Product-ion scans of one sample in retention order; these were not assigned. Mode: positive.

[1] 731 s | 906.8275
```
(226.9516, 100)
(702.8644, 41)
(362.9260, 38)
(770.8568, 27)
(430.9114, 26)
(903.5662, 25)
(634.8810, 24)
(904.5642, 17)
(494.5776, 16)
(311.2994, 15)
(566.8986, 15)
(498.9053, 14)
(906.8326, 12)
(226.9984, 11)
(576.2661, 11)
(265.9608, 11)
(427.3708, 11)
(259.1248, 11)
```

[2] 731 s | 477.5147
```
(477.5160, 100)
(475.2861, 31)
(226.9468, 27)
(270.9785, 27)
(459.2780, 23)
(198.2369, 20)
(393.0999, 20)
(254.3036, 17)
(441.2895, 17)
(353.2059, 16)
(368.9900, 16)
(461.0418, 16)
(232.9772, 15)
(441.2560, 15)
(475.4982, 14)
(243.9509, 14)
(229.0992, 14)
(419.2228, 14)
```

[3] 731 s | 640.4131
```
(640.4106, 100)
(283.2644, 58)
(311.2904, 52)
(569.3113, 43)
(226.9520, 39)
(213.1042, 30)
(638.7157, 29)
(637.5764, 26)
(302.8947, 25)
(439.7857, 25)
(638.6073, 23)
(391.9565, 23)
(430.9097, 21)
(275.7999, 21)
(594.6006, 20)
(637.5427, 20)
(611.3671, 20)
(476.8273, 19)
```

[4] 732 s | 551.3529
```
(551.3568, 100)
(481.2621, 50)
(548.5725, 14)
(549.5781, 12)
(226.9521, 11)
(482.7864, 11)
(141.0533, 10)
(298.3348, 10)
(366.6885, 10)
(385.2715, 10)
(254.2852, 9)
(485.0016, 9)
(338.3414, 9)
(399.2755, 9)
(296.3051, 9)
(219.9065, 9)
(284.3056, 9)
(240.2721, 9)
```

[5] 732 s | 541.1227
```
(541.1225, 100)
(494.5270, 13)
(495.5388, 11)
(538.5925, 8)
(538.5811, 8)
(492.5522, 7)
(538.3362, 7)
(282.3091, 7)
(539.2647, 7)
(447.9028, 7)
(507.7979, 7)
(255.2789, 6)
(287.1481, 6)
(281.0833, 6)
(323.3059, 6)
(454.2726, 6)
(226.9545, 6)
(505.1036, 6)
```

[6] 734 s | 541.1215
```
(541.1207, 100)
(494.5304, 21)
(539.3185, 12)
(492.5447, 10)
(538.5840, 10)
(282.0517, 9)
(507.2931, 9)
(538.1781, 9)
(265.9620, 9)
(271.1267, 9)
(344.9663, 7)
(269.7096, 7)
(539.5925, 7)
(539.2772, 6)
(301.0568, 6)
(352.7946, 6)
(336.9247, 6)
(225.0537, 6)
```

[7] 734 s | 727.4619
```
(727.4625, 100)
(685.4329, 65)
(686.4371, 28)
(158.9664, 16)
(226.9501, 11)
(311.2923, 11)
(657.3690, 9)
(457.0211, 8)
(641.3461, 7)
(687.4460, 7)
(325.0652, 7)
(576.3364, 7)
(352.8968, 6)
(661.7799, 6)
(184.8908, 6)
(322.0225, 6)
(362.9221, 6)
(724.6118, 6)
```

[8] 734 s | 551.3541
```
(551.3568, 100)
(481.2634, 17)
(548.5790, 14)
(226.2570, 10)
(549.5799, 10)
(508.5535, 8)
(430.9246, 7)
(127.0688, 7)
(193.1589, 6)
(479.1856, 6)
(549.2013, 6)
(548.6290, 6)
(269.0662, 6)
(482.2653, 6)
(503.2296, 6)
(158.9908, 5)
(217.1118, 5)
(228.2325, 5)
```

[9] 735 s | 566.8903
```
(226.9508, 100)
(362.9263, 62)
(430.9150, 54)
(158.9641, 44)
(294.9401, 35)
(498.9063, 17)
(265.9615, 16)
(565.3378, 14)
(565.3732, 14)
(522.5539, 14)
(564.3481, 13)
(227.9606, 11)
(526.4119, 11)
(310.3202, 11)
(564.5965, 11)
(479.2334, 10)
(129.9908, 10)
(360.9258, 10)
```

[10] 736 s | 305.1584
```
(305.1573, 100)
(303.1387, 12)
(303.1069, 7)
(146.1228, 5)
(149.0239, 5)
(144.8338, 4)
(199.9775, 4)
(121.0267, 4)
(236.9813, 3)
(149.0797, 3)
```

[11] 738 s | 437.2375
```
(437.2350, 100)
(435.2671, 12)
(435.2253, 11)
(184.8872, 9)
(269.0591, 8)
(239.1254, 8)
(324.0894, 7)
(209.2315, 7)
(371.1672, 7)
(325.2620, 7)
(304.9862, 6)
(419.2301, 6)
(236.9822, 6)
(305.0975, 6)
(377.1962, 6)
(431.9861, 5)
(434.2939, 5)
(435.1762, 5)
```

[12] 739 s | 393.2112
```
(393.2073, 100)
(158.9682, 11)
(226.9502, 7)
(391.1918, 6)
(167.0653, 5)
(238.9101, 5)
(354.3713, 4)
(189.0867, 4)
(256.9536, 4)
(375.9373, 4)
(391.2666, 4)
(325.1328, 4)
```

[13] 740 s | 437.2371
```
(437.2352, 100)
(435.2859, 9)
(435.2141, 6)
(298.9792, 5)
(251.0417, 4)
(304.1875, 4)
(167.0319, 4)
(329.2366, 4)
(375.1814, 4)
(158.9629, 4)
(172.0642, 4)
(229.1590, 4)
(373.2757, 4)
(393.2926, 4)
(419.2506, 4)
(433.7832, 4)
(434.2891, 4)
(434.1605, 4)
```

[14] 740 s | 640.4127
```
(640.4095, 100)
(569.3115, 31)
(158.9635, 29)
(129.9904, 27)
(638.5975, 21)
(362.9267, 19)
(637.4012, 19)
(312.3040, 15)
(358.1521, 15)
(235.1415, 14)
(226.9651, 13)
(232.9859, 13)
(265.9635, 13)
(287.1442, 13)
(311.2954, 13)
(348.1815, 13)
(165.0934, 12)
(113.0446, 12)
```

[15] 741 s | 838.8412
```
(226.9518, 100)
(702.8651, 25)
(566.8870, 23)
(430.9079, 17)
(498.8991, 15)
(634.8717, 12)
(362.9205, 12)
(771.4929, 11)
(158.9641, 9)
(294.9439, 9)
(670.9440, 7)
(704.8738, 7)
(676.4867, 6)
(129.9859, 6)
(706.2809, 6)
(836.5447, 6)
(265.9622, 6)
(359.9586, 6)
```

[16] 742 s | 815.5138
```
(815.5116, 100)
(226.9549, 22)
(430.9116, 14)
(265.9674, 14)
(227.9587, 13)
(813.6804, 10)
(381.9034, 10)
(393.9404, 9)
(150.1291, 9)
(375.7986, 9)
(351.9872, 9)
(813.7368, 8)
(197.9706, 8)
(253.0069, 8)
(543.9106, 8)
(528.9903, 8)
(552.0212, 8)
(158.9630, 7)
```

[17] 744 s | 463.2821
```
(463.2832, 100)
(226.9516, 36)
(158.9644, 16)
(393.2094, 13)
(256.9570, 10)
(405.2022, 6)
(230.9945, 6)
(296.1164, 6)
(365.2451, 6)
(167.0397, 6)
(275.1689, 6)
(166.0947, 6)
(461.2872, 5)
(395.1856, 5)
(460.8024, 5)
(461.1619, 5)
(129.9854, 5)
(391.1448, 5)
```

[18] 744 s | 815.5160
```
(815.5128, 100)
(226.9516, 38)
(150.1276, 19)
(362.9293, 14)
(158.9624, 13)
(781.0151, 12)
(486.9534, 12)
(431.9120, 11)
(745.4215, 11)
(381.9189, 10)
(350.9464, 10)
(430.9139, 10)
(746.9020, 10)
(294.9908, 10)
(227.9617, 10)
(270.9888, 10)
(199.0978, 9)
(813.7464, 9)
```

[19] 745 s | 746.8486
```
(746.8462, 100)
(226.9514, 33)
(158.9617, 22)
(469.9293, 18)
(744.8280, 17)
(709.3759, 17)
(711.3702, 16)
(476.9442, 13)
(701.2603, 12)
(362.9262, 11)
(745.0270, 11)
(402.9300, 11)
(472.9045, 10)
(683.4363, 10)
(608.9775, 10)
(721.4832, 10)
(268.8538, 10)
(270.9777, 10)
```

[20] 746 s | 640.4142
```
(640.4127, 100)
(226.9528, 26)
(158.9642, 18)
(283.2630, 16)
(508.9390, 16)
(569.3103, 14)
(95.0861, 12)
(301.2066, 12)
(637.8604, 12)
(638.3179, 12)
(221.9711, 11)
(637.3495, 11)
(108.0751, 11)
(388.1554, 11)
(216.0982, 11)
(160.9666, 11)
(595.3622, 11)
(215.0900, 10)
```

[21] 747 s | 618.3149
```
(333.0666, 100)
(315.0563, 83)
(521.2248, 75)
(577.2847, 69)
(335.0675, 43)
(317.0561, 43)
(522.2264, 33)
(523.2222, 33)
(579.2885, 33)
(580.2916, 31)
(578.2896, 26)
(334.0723, 16)
(226.9499, 13)
(524.2260, 12)
(318.0551, 10)
(301.0231, 9)
(451.2233, 9)
(316.0631, 9)
```

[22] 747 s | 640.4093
```
(640.4104, 100)
(158.9643, 38)
(310.3164, 35)
(226.9506, 33)
(200.9485, 30)
(569.3139, 25)
(122.0974, 24)
(433.9240, 24)
(361.1675, 23)
(127.0416, 23)
(303.8889, 23)
(511.2486, 22)
(261.1528, 22)
(311.3430, 22)
(283.2774, 21)
(371.1791, 21)
(150.1240, 19)
(165.0072, 18)
```

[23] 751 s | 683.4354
```
(683.4338, 100)
(226.9507, 15)
(362.9216, 9)
(613.3543, 9)
(585.3110, 8)
(182.8967, 8)
(601.2783, 8)
(475.8638, 7)
(265.9775, 6)
(597.3174, 6)
(176.9705, 6)
(663.4672, 6)
(302.8640, 6)
(566.8860, 6)
(151.1309, 6)
(294.9437, 6)
(420.8877, 6)
(468.9905, 6)
```

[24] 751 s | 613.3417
```
(613.3428, 100)
(226.9524, 15)
(610.3942, 12)
(297.3307, 10)
(299.0456, 10)
(90.9787, 9)
(459.8853, 9)
(356.0773, 9)
(409.8314, 8)
(596.3256, 8)
(158.9559, 8)
(252.8779, 8)
(277.9362, 8)
(316.0689, 8)
(319.9123, 8)
(332.0894, 8)
(481.2754, 8)
(171.1002, 8)
```

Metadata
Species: Cyanobacteria
Instrument: maXis
Preparation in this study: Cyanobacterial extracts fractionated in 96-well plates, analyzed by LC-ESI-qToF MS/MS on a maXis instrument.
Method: LC-ESI-qToF MS/MS, maXis
Data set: Cyanobacteria
